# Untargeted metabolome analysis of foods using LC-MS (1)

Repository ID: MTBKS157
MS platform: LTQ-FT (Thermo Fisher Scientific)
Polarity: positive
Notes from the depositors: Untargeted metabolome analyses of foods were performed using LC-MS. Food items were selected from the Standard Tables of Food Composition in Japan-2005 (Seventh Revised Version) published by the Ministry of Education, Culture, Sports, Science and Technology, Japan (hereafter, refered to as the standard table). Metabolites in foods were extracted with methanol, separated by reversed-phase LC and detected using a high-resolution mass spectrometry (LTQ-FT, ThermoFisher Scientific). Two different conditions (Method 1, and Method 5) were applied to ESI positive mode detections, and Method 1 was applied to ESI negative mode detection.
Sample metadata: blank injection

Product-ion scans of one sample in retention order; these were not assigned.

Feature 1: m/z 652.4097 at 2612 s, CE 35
352.8608:2%
371.4352:2%
397.1349:5%
404.1515:4%
444.5220:3%
503.3868:2%
547.1842:3%
591.4020:2%
599.2197:6%
606.1218:5%
622.1452:3%
635.3698:100%

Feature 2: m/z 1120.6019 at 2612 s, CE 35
410.8814:100%

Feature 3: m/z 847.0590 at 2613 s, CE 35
751.4509:21%
784.8437:67%
819.9305:100%
837.3519:72%

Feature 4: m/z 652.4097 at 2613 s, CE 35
278.9325:9%
310.2312:5%
352.7537:11%
354.1562:7%
585.1346:3%
592.3379:4%
636.0009:100%
636.6205:23%
643.9854:43%
644.9751:25%

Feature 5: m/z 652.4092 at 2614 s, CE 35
265.0498:2%
309.1930:5%
441.0433:14%
540.0702:3%
593.0180:2%
629.4319:4%
635.3665:100%

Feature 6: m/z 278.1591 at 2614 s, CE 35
96.9440:5%
148.9418:6%
183.0340:7%
201.0260:9%
204.0711:20%
216.8864:3%
228.0970:18%
229.1102:9%
232.2250:12%
236.7864:5%
242.0443:19%
242.8879:100%
260.1077:44%
260.9104:17%

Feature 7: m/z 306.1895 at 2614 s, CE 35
114.9192:12%
167.1207:11%
169.0706:25%
235.0548:23%
243.1041:21%
256.8840:12%
259.9912:25%
261.2821:12%
269.9913:14%
271.1371:25%
275.7649:9%
278.8490:24%
288.2651:38%
289.0673:100%

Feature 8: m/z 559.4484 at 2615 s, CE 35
401.9922:26%
406.4810:15%
425.9938:20%
427.3992:21%
429.2464:13%
488.5170:30%
498.9504:9%
512.9413:33%
522.5998:7%
541.2361:100%
541.9595:42%
557.2021:33%

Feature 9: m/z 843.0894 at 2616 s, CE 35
229.9333:50%
510.9200:100%
755.2201:65%
816.4590:59%
829.3571:42%

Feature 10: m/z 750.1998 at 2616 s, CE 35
390.3349:51%
440.3884:77%
444.9896:54%
481.0374:80%
550.1694:42%
563.6652:22%
664.2395:12%
689.2371:31%
700.7838:64%
727.5903:57%
731.8381:70%
741.9052:100%

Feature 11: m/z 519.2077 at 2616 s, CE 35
318.2194:17%
406.1082:14%
413.0834:10%
420.1058:9%
455.1086:9%
483.2173:41%
500.9362:100%
503.0829:24%

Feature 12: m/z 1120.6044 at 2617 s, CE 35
492.8274:100%

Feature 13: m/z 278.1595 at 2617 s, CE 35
200.9330:13%
204.0096:30%
215.1282:72%
228.9816:20%
236.0537:4%
236.8519:34%
247.0884:100%
250.3041:26%
257.8121:33%
260.3189:15%
261.1338:29%

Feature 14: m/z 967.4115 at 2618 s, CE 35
769.5753:8%
883.9153:22%
885.0735:15%
954.2785:100%

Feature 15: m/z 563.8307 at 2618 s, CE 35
205.1228:23%
255.7915:29%
415.1327:40%
464.8838:12%
480.6595:8%
526.6977:29%
528.4135:8%
529.0765:100%
545.3561:18%

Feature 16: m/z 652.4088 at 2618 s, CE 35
265.9913:2%
383.0331:7%
408.0048:4%
442.4339:16%
486.0705:2%
547.3992:19%
591.1832:9%
602.8264:3%
616.2672:7%
635.5178:22%
636.3911:100%
644.5717:28%

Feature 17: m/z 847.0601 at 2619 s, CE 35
529.1298:16%
772.6207:39%
783.0477:100%
829.5464:31%
836.9423:40%

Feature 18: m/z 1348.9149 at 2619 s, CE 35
399.9514:22%
876.8625:30%
907.1542:100%
1328.4496:37%

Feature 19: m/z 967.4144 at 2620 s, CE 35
623.9472:13%
858.0663:41%
859.0388:29%
918.0829:100%
921.4454:36%
948.8391:19%
950.1821:14%

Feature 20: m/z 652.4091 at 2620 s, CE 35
300.3258:36%
354.0170:20%
401.2261:20%
561.9089:13%
583.2320:51%
601.6774:16%
607.5623:13%
617.9067:39%
636.2829:100%

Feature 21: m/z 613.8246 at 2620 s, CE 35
247.1540:22%
299.2332:100%
340.2943:22%
437.3496:28%
480.5765:10%
576.0035:32%
577.1459:93%
578.1212:42%
582.7181:23%
594.0469:12%

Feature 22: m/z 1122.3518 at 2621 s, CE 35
635.5746:2%
645.8046:6%
678.1859:10%
745.7177:18%
767.2073:15%
790.0137:31%
858.1647:7%
859.1971:4%
869.7968:9%
877.6083:4%
890.1974:38%
990.1993:100%
991.2412:64%

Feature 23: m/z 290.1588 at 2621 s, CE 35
226.8351:17%
255.0486:6%
259.3154:3%
272.8543:100%

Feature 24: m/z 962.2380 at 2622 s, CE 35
418.8741:16%
514.3444:24%
773.4390:20%
795.4168:5%
840.7117:7%
897.9509:49%
901.9253:10%
929.3561:100%
944.6807:10%

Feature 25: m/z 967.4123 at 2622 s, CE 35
380.2142:21%
609.3585:18%
671.1936:100%
812.8085:16%
852.9736:53%
864.2357:38%
926.4664:100%
928.7975:43%
934.8840:78%
948.9553:59%
949.7073:55%

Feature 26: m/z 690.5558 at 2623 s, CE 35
360.1398:17%
433.2087:16%
566.2034:10%
576.2880:23%
592.2362:30%
610.3010:52%
612.2042:75%
617.0827:29%
632.0549:65%
673.1212:34%
678.8140:100%

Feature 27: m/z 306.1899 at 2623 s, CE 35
153.0578:18%
164.8650:30%
179.1399:47%
200.9012:25%
242.8820:50%
257.2780:40%
262.7616:20%
265.0018:26%
270.9935:33%
275.2717:22%
281.6926:60%
287.2121:18%
288.2195:50%
289.1473:100%

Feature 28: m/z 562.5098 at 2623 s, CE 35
332.0439:66%
333.7590:100%
345.9674:53%
360.1622:65%
413.4733:82%
463.6998:80%
468.9686:70%
503.8471:28%
516.0758:19%
526.2098:15%
534.1552:59%
543.9081:100%
544.9025:59%
559.2332:64%

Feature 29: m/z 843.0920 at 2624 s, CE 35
365.0549:13%
480.7940:16%
796.5591:22%
804.8602:100%
821.5206:70%
824.7368:19%
832.5033:73%

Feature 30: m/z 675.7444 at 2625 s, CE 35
473.5554:10%
518.3091:39%
560.2191:14%
565.3550:85%
599.0702:18%
629.9140:5%
630.9001:13%
633.9104:10%
647.4046:48%
650.4487:52%
657.3561:11%
658.2366:30%
660.3798:100%

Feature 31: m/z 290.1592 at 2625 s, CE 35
120.9544:3%
169.0427:2%
185.1840:7%
226.1812:6%
227.0221:35%
240.8852:3%
244.9368:3%
254.9760:5%
269.9714:3%
272.3061:18%
273.0510:100%
281.1132:3%

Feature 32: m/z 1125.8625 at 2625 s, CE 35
610.0836:23%
1041.6794:100%
1060.1283:23%

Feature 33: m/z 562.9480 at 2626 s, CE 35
312.8914:47%
385.2733:39%
409.0975:59%
441.0430:100%
493.0976:42%
518.8381:94%
544.4534:20%

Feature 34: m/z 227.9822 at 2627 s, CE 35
108.9990:5%
113.1236:2%
167.0963:2%
186.9443:100%
192.2006:3%
209.2145:3%
210.1738:30%
211.1002:3%

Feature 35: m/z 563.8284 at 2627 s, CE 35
422.3339:72%
504.5825:92%
517.5858:82%
545.1127:48%
546.2025:100%
547.4755:61%
561.3018:48%

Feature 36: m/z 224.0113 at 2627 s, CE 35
178.0657:3%
182.9398:100%
207.0879:45%
208.0409:4%

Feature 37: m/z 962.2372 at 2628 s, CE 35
802.6495:100%
943.6455:67%
945.1404:70%

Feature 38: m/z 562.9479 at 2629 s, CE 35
437.1482:15%
447.1453:20%
467.1635:57%
498.9818:46%
514.9964:16%
517.0966:16%
521.7969:7%
527.6622:35%
530.6218:38%
539.7968:37%
545.1143:100%
545.7594:13%
548.7352:36%
551.2287:25%

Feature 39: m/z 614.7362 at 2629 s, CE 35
378.3439:22%
445.3486:37%
491.1051:55%
582.3576:41%
591.8059:25%
596.9224:100%

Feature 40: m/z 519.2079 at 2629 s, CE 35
335.2617:43%
417.1962:32%
446.7128:63%
454.7314:32%
474.1079:33%
506.8931:35%
510.1909:51%
510.8500:100%

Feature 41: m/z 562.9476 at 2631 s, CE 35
345.3335:10%
346.1359:23%
394.1228:15%
419.9567:33%
428.9855:21%
473.5036:19%
495.2672:18%
498.7697:21%
512.0085:9%
518.0732:13%
526.2758:14%
544.2839:55%
544.9391:22%
551.4509:100%

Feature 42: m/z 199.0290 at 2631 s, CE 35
84.1070:13%
111.0261:5%
114.9433:25%
139.0444:87%
157.8730:100%
163.0708:14%
183.9857:13%

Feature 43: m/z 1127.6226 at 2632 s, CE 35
897.1611:100%
997.9626:44%
1067.0862:85%
1091.2744:97%
1118.5642:64%

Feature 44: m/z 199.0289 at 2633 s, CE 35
68.8859:7%
83.0447:12%
84.0657:6%
95.1276:9%
108.1402:9%
121.0706:26%
124.0747:7%
127.8962:6%
139.0640:21%
153.1261:6%
157.9379:100%
163.1256:27%
169.0457:8%
180.8266:35%

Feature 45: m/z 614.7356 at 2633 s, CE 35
501.1642:28%
551.2944:25%
570.0771:80%
571.0301:76%
572.6859:100%
573.9551:96%
578.1684:91%
579.1024:54%
580.0924:42%
590.0706:36%
593.8052:36%
596.5327:98%
597.1616:58%
605.2231:39%

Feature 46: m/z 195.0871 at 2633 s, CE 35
109.9816:3%
122.9377:3%
133.0938:6%
138.0273:100%
151.1389:6%
153.9499:12%
159.0604:3%
162.9330:3%
167.0348:6%
174.1825:2%
177.1030:24%

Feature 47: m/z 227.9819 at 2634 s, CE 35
125.8818:2%
154.0029:3%
155.8060:2%
186.9230:100%
190.9848:3%
209.0459:4%
210.2159:3%
211.2078:3%

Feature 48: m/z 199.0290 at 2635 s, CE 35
69.0255:13%
92.9865:10%
96.9573:21%
98.1266:5%
100.9017:6%
113.9837:5%
124.0586:11%
134.8569:15%
140.0795:12%
143.1116:10%
157.9336:100%
163.1120:9%
171.0997:7%
180.9607:55%

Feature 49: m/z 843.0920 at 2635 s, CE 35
511.8801:100%
526.4353:77%

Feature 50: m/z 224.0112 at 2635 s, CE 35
137.1802:2%
177.9999:7%
182.9418:100%
195.0272:3%
200.8910:3%
207.1444:57%
210.0173:5%

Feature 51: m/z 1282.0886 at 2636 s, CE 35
352.2460:33%
864.0867:33%
1111.0148:100%
1277.9644:18%

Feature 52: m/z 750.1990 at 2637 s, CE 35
360.2792:40%
707.1817:90%
719.8474:57%
732.4021:100%

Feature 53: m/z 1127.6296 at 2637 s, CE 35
526.9986:100%

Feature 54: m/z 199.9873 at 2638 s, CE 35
93.9689:2%
100.0786:2%
132.0891:3%
155.8931:3%
158.8658:100%
182.0018:8%

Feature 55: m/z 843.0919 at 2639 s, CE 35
417.4029:27%
680.2582:15%
682.0421:21%
716.4572:5%
750.4693:6%
797.2427:42%
798.4224:24%
807.1636:27%
818.8302:43%
824.6395:100%
826.1878:8%

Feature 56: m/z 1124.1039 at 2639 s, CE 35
608.5956:5%
778.2065:7%
891.2910:15%
892.2194:100%
951.9116:16%
986.5050:33%
990.9935:9%
1080.3418:8%
1115.1592:56%

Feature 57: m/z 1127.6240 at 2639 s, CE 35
628.4001:100%
755.8482:40%
1068.6432:15%
1072.0732:71%

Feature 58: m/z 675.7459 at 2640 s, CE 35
327.0730:22%
433.9960:56%
498.8286:32%
567.3884:56%
593.8346:28%
614.9509:17%
616.2380:56%
626.7894:14%
638.2845:26%
640.1193:15%
652.8466:100%
656.0563:49%
665.8560:26%
666.6824:54%

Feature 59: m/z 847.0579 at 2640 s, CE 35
829.1439:100%

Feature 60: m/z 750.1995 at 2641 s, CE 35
312.8604:32%
509.0782:9%
568.0002:14%
647.6951:100%
677.9807:75%
731.7534:77%
741.7825:81%
